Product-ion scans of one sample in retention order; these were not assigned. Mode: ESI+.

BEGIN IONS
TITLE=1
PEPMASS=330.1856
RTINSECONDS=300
244.139 6
226.182 10
226.136 13
225.134 100
209.156 8
208.173 40
141.132 12
139.024 11
133.106 7
107.089 6
105.074 5
95.091 5
93.074 5
81.075 5
END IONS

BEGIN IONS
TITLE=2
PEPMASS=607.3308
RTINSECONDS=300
482.230 8
357.146 5
303.172 3
293.187 6
292.177 6
291.173 36
274.166 4
273.162 21
180.105 5
168.104 6
167.093 10
166.090 100
149.084 5
148.080 34
END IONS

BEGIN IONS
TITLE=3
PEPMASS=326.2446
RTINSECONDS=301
324.234 46
177.131 30
159.121 30
151.116 23
149.137 36
135.121 41
133.105 90
132.106 64
131.090 22
117.074 16
107.089 31
105.074 14
93.074 34
86.101 100
END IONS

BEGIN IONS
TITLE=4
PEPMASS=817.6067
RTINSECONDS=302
391.286 4
375.282 2
374.279 19
373.276 65
357.272 4
356.269 28
355.265 100
343.265 3
338.258 3
337.255 10
319.245 2
313.218 3
161.136 2
159.121 5
END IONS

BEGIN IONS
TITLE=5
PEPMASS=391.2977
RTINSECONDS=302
356.269 22
355.266 100
337.255 21
213.167 17
199.151 16
195.141 15
173.136 20
161.136 31
159.121 57
147.121 31
145.105 18
135.121 24
133.105 22
121.105 15
END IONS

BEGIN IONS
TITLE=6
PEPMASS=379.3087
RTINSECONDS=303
362.291 19
361.288 98
345.264 20
344.261 100
273.188 43
255.178 22
245.193 38
227.182 18
175.115 24
175.079 34
163.079 40
161.100 21
151.079 30
147.085 41
END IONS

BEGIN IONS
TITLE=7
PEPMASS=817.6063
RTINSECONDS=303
391.287 3
375.283 2
374.279 18
373.276 62
357.272 4
356.269 26
355.265 100
343.266 2
338.258 3
337.255 11
319.245 2
313.219 2
161.136 3
159.121 5
END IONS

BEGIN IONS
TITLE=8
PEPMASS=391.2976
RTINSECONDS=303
356.269 24
355.266 100
337.255 36
213.167 18
199.152 15
173.136 23
161.136 27
159.121 51
147.121 32
145.105 21
135.121 22
133.105 23
121.106 17
119.090 15
END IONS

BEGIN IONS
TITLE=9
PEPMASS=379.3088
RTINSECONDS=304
362.290 19
361.288 96
345.264 20
344.261 100
273.188 40
255.178 20
245.193 39
203.110 20
175.115 27
175.079 37
163.079 42
161.100 24
151.079 28
147.085 47
END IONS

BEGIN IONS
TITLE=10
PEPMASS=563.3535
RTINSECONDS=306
439.327 29
438.324 100
437.339 17
402.234 6
384.223 7
379.250 8
278.223 6
277.219 31
259.209 6
144.106 14
135.121 8
126.026 39
121.106 11
85.033 14
END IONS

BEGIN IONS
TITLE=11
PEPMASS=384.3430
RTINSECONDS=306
366.323 16
365.319 48
349.296 30
348.292 100
330.280 6
231.213 4
147.121 4
133.106 6
121.105 4
119.090 5
109.105 4
95.090 8
81.075 5
72.086 16
END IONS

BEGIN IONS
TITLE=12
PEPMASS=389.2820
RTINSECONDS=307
371.260 30
355.265 40
353.250 100
335.239 76
317.228 30
245.156 27
197.136 28
185.136 23
159.120 46
157.104 25
147.121 28
145.105 31
143.089 24
133.105 40
END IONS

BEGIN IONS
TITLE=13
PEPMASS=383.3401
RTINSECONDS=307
366.319 7
365.319 51
349.295 24
348.291 100
330.282 6
149.136 6
147.121 7
135.121 8
133.106 8
121.106 6
109.105 8
95.090 10
81.074 7
72.085 17
END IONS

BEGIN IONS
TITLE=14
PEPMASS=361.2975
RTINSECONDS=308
359.327 4
344.264 3
342.321 12
341.319 34
326.301 5
325.295 18
324.293 100
306.282 10
131.087 4
123.122 4
109.104 5
95.090 8
81.075 4
72.086 10
END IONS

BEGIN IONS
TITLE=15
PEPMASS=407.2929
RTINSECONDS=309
371.261 41
354.253 26
353.251 100
335.239 30
325.256 29
307.244 31
245.156 19
243.141 36
227.147 20
213.167 57
199.152 27
197.136 21
159.120 18
145.105 23
END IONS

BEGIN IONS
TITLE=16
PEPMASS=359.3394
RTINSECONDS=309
341.320 42
325.293 17
324.292 100
306.287 9
163.116 6
161.134 5
145.105 5
137.138 5
119.089 5
109.107 7
105.074 9
95.090 9
83.091 5
72.087 5
END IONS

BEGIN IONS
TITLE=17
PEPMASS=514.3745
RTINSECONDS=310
512.273 9
464.283 3
447.296 33
415.223 5
369.217 2
327.175 3
310.180 3
247.156 2
189.117 7
175.137 4
132.077 7
131.074 100
117.094 7
103.079 14
END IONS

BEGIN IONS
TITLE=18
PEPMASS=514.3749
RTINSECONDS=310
512.270 4
447.294 29
287.178 3
259.183 5
189.116 6
175.136 4
132.077 7
131.074 100
117.095 6
112.117 2
103.079 17
END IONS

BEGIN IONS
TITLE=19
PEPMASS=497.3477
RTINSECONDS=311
466.318 4
464.282 5
447.248 3
203.145 4
189.130 22
175.134 5
175.115 4
150.104 5
149.100 45
135.120 4
132.077 7
131.074 100
117.096 7
103.080 21
END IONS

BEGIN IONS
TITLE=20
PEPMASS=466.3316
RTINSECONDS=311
448.244 18
447.243 94
446.280 16
429.231 19
407.244 24
355.266 21
306.217 25
305.214 100
277.218 22
159.121 8
144.105 19
124.051 8
123.048 95
85.033 46
END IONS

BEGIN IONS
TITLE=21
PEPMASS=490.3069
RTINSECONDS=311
447.243 17
262.147 25
235.154 26
234.151 100
189.130 25
184.074 23
157.106 14
149.100 40
147.122 15
145.105 16
116.075 31
109.105 20
107.089 16
86.102 62
END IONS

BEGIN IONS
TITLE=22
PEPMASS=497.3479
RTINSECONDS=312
190.133 3
189.129 12
175.135 3
175.115 4
150.103 3
149.100 30
135.120 3
132.077 8
131.074 100
117.095 8
104.085 3
103.080 26
85.069 3
59.056 3
END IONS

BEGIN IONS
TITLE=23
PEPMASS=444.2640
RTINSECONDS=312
279.172 9
253.192 3
252.182 10
251.178 49
235.147 7
233.168 4
207.152 17
140.111 14
139.098 9
138.095 100
124.080 6
122.064 20
120.085 3
94.069 3
END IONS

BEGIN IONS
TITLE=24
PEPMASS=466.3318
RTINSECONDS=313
448.245 24
447.243 100
446.281 18
437.276 13
429.234 23
407.244 12
355.264 30
305.213 36
277.216 12
161.136 11
159.121 17
145.105 12
123.048 36
85.033 13
END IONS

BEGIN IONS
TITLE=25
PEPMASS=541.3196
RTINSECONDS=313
427.244 6
426.240 23
398.246 6
280.176 10
279.173 54
263.141 20
252.182 17
251.178 100
235.147 10
207.152 15
140.111 9
138.095 55
120.085 16
116.074 18
END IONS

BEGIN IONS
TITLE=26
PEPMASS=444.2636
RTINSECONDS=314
279.173 8
252.181 6
251.179 43
235.147 5
207.153 18
166.091 4
140.110 15
139.099 12
138.096 100
124.080 7
122.100 4
122.064 21
120.085 4
94.070 4
END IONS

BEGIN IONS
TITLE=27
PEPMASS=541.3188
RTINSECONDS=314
426.241 20
280.176 8
279.173 47
263.142 20
252.182 15
251.178 100
235.148 7
207.152 12
140.111 9
138.095 53
131.074 8
122.064 6
120.085 13
116.075 19
END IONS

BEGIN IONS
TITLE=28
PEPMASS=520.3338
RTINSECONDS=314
449.300 5
448.297 20
447.294 100
END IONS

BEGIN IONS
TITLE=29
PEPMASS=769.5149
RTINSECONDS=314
374.279 4
373.276 18
356.269 8
355.266 29
280.238 21
279.235 100
261.224 5
223.173 5
209.157 9
173.136 4
151.152 4
137.137 10
123.121 7
95.090 7
END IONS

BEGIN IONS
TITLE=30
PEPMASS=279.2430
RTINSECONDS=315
173.138 13
145.104 20
135.120 27
131.089 14
121.106 22
109.106 40
107.090 19
105.074 16
95.090 100
93.076 29
91.061 21
81.075 94
79.060 34
67.060 29
END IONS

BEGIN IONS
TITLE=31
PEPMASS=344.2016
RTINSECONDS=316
284.173 4
258.157 6
246.190 5
241.147 4
240.199 12
240.153 10
239.149 100
223.174 8
222.189 33
155.148 12
139.025 9
119.089 4
95.090 5
88.044 5
END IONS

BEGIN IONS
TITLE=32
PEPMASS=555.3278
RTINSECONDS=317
426.269 26
394.299 22
333.208 69
243.150 24
189.168 100
164.041 31
144.106 77
133.105 32
130.090 21
130.054 99
122.031 38
119.089 44
105.075 30
85.034 46
END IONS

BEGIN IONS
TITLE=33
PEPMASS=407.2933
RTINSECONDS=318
371.260 67
355.265 100
354.253 23
353.251 63
335.238 29
213.167 25
199.151 27
197.137 30
173.137 26
161.135 34
159.121 65
147.121 43
145.105 29
135.121 37
END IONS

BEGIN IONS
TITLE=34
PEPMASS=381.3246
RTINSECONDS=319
364.307 18
363.303 86
347.280 20
346.277 100
292.230 28
275.204 41
257.193 15
247.209 19
175.116 14
165.094 11
163.079 56
151.079 64
135.084 18
72.086 11
END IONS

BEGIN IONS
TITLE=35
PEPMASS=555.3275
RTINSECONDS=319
333.208 56
189.167 77
164.042 42
147.120 23
144.106 37
133.104 32
130.090 34
130.054 100
122.031 34
119.089 54
107.091 22
105.074 25
91.059 25
85.033 56
END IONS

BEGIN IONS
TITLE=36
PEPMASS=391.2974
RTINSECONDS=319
373.277 27
371.262 39
355.266 100
353.251 76
337.254 29
215.146 34
197.137 89
161.136 34
159.121 63
157.105 32
147.121 33
145.105 30
135.120 49
133.105 42
END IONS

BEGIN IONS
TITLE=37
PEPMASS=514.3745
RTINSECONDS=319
447.296 24
446.280 6
445.277 42
401.211 5
389.209 9
333.147 11
332.086 12
331.086 31
189.118 9
137.063 5
132.078 7
131.075 100
103.080 11
95.090 5
END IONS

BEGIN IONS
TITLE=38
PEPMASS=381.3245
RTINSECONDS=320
364.306 19
363.303 94
347.280 22
346.277 100
292.230 35
275.204 42
257.193 18
247.209 20
175.116 15
165.095 12
163.079 52
151.079 64
149.101 13
135.085 20
END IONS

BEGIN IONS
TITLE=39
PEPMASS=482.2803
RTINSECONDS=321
353.202 63
336.196 15
335.193 92
317.182 22
290.194 19
289.194 81
245.167 15
241.157 21
188.147 31
176.111 100
169.137 15
160.080 13
158.101 35
86.101 21
END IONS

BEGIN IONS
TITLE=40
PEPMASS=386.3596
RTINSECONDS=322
371.261 5
368.335 15
367.334 48
353.250 9
351.312 29
350.308 100
332.300 7
159.121 5
145.106 5
135.120 8
121.106 6
109.106 5
95.090 9
72.086 12
END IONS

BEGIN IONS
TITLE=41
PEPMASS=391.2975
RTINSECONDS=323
373.277 19
356.270 23
355.265 100
247.173 22
231.177 22
213.167 32
207.141 27
161.136 49
159.121 32
147.121 47
145.105 26
133.105 29
119.089 24
105.075 20
END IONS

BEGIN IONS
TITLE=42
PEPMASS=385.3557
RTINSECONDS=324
383.243 11
368.332 9
367.333 53
353.246 5
351.311 20
350.307 100
332.298 5
157.106 5
133.105 6
131.089 5
121.107 12
119.090 6
95.091 7
72.085 5
END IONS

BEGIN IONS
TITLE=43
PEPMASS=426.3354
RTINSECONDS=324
374.279 11
373.276 39
356.269 28
355.265 100
337.255 7
261.189 7
247.172 12
213.168 9
207.142 6
161.136 11
159.120 8
147.120 11
145.104 6
107.089 7
END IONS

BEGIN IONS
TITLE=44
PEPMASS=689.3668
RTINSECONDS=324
464.269 7
463.272 31
462.268 100
355.266 6
338.258 11
337.254 40
320.247 4
319.245 10
227.146 10
208.066 6
192.069 15
174.059 9
146.064 10
126.026 10
END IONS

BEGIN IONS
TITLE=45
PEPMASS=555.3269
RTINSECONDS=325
426.270 18
334.211 22
333.209 100
274.114 32
203.183 25
189.167 34
183.069 26
164.042 26
144.106 57
133.105 21
130.090 54
122.031 26
119.090 26
85.033 97
END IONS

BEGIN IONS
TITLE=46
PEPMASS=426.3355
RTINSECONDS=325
373.277 16
356.269 26
355.266 100
337.257 5
261.187 4
247.172 4
245.157 7
227.182 4
213.167 8
199.152 4
161.136 4
159.120 6
147.121 5
145.105 4
END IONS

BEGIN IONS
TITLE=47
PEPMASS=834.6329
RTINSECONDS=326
817.584 3
431.279 8
427.327 10
426.324 36
392.290 3
391.286 10
375.283 4
374.280 27
373.276 100
357.273 3
356.269 24
355.266 90
337.256 3
END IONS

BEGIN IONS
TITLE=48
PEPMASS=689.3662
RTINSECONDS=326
464.269 10
463.272 29
462.269 100
431.292 12
355.266 16
338.258 10
337.256 38
319.244 11
318.208 21
227.146 8
192.069 14
174.059 9
146.064 11
126.026 9
END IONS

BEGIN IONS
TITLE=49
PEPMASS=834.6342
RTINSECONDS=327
818.587 2
817.584 3
431.279 6
427.327 10
426.324 34
392.294 3
391.286 9
375.282 3
374.280 28
373.276 100
357.272 3
356.269 23
355.266 97
337.255 3
END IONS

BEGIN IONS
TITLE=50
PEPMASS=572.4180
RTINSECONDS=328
505.336 16
493.333 2
492.334 5
247.157 4
233.178 2
189.115 7
175.137 8
132.077 6
131.074 100
117.095 10
103.080 12
END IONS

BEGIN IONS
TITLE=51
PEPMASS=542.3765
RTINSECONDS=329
425.307 13
383.333 28
366.324 16
365.324 33
187.150 13
161.136 25
159.119 12
157.106 13
147.122 22
145.105 18
142.030 100
135.121 12
132.106 54
86.101 18
END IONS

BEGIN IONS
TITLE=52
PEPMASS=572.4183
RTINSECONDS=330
505.335 17
247.158 4
189.115 9
175.137 5
132.078 8
131.074 100
117.095 8
103.080 15
END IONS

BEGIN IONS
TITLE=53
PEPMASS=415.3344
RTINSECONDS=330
398.316 26
397.313 100
255.216 18
215.186 18
213.167 31
199.151 19
161.137 18
159.120 29
147.121 20
145.105 26
135.123 16
95.091 15
93.074 16
85.033 45
END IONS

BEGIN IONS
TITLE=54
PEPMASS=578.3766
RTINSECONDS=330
576.373 2
507.340 6
506.339 22
505.336 100
289.193 3
END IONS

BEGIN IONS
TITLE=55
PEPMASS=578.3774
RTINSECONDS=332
507.343 5
506.340 25
505.336 100
END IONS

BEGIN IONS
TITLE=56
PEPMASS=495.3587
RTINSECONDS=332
493.334 17
492.331 20
477.337 34
432.313 22
334.240 16
331.229 24
256.177 14
255.174 100
189.129 19
183.191 20
149.100 46
130.089 14
128.074 22
123.048 13
END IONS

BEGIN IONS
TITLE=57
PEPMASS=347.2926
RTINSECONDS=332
279.235 100
261.225 74
147.121 30
135.121 47
133.104 25
131.088 24
123.121 35
121.105 51
119.090 24
109.106 71
107.090 31
95.090 83
93.074 32
81.075 54
END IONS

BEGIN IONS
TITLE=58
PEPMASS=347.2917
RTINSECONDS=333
279.235 84
261.225 52
161.136 33
149.136 29
147.121 23
135.121 53
123.121 35
121.106 55
109.106 68
107.090 40
95.090 100
93.075 39
83.090 21
81.074 45
END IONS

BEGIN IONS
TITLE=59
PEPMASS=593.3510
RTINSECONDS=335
469.253 3
468.250 10
462.268 2
345.178 2
344.174 8
343.167 16
304.176 13
303.173 62
181.109 11
180.105 100
124.079 7
END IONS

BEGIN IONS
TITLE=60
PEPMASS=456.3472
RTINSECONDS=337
379.251 27
361.239 23
278.222 18
277.219 84
259.210 20
189.131 19
149.136 19
149.100 53
147.120 21
144.106 30
135.121 36
121.106 42
95.089 14
85.033 100
END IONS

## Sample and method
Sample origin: Mus musculus
Acquired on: impact
Material: feces
Infection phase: post
Latitude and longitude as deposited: 32.84 N, 117.26 W
Time: day 21 post-infection
Treatment: uninfected control
Method: LC-MS C18 positive ESI, maXis Impact
Health: healthy
Extract: 50% methanol
Accession: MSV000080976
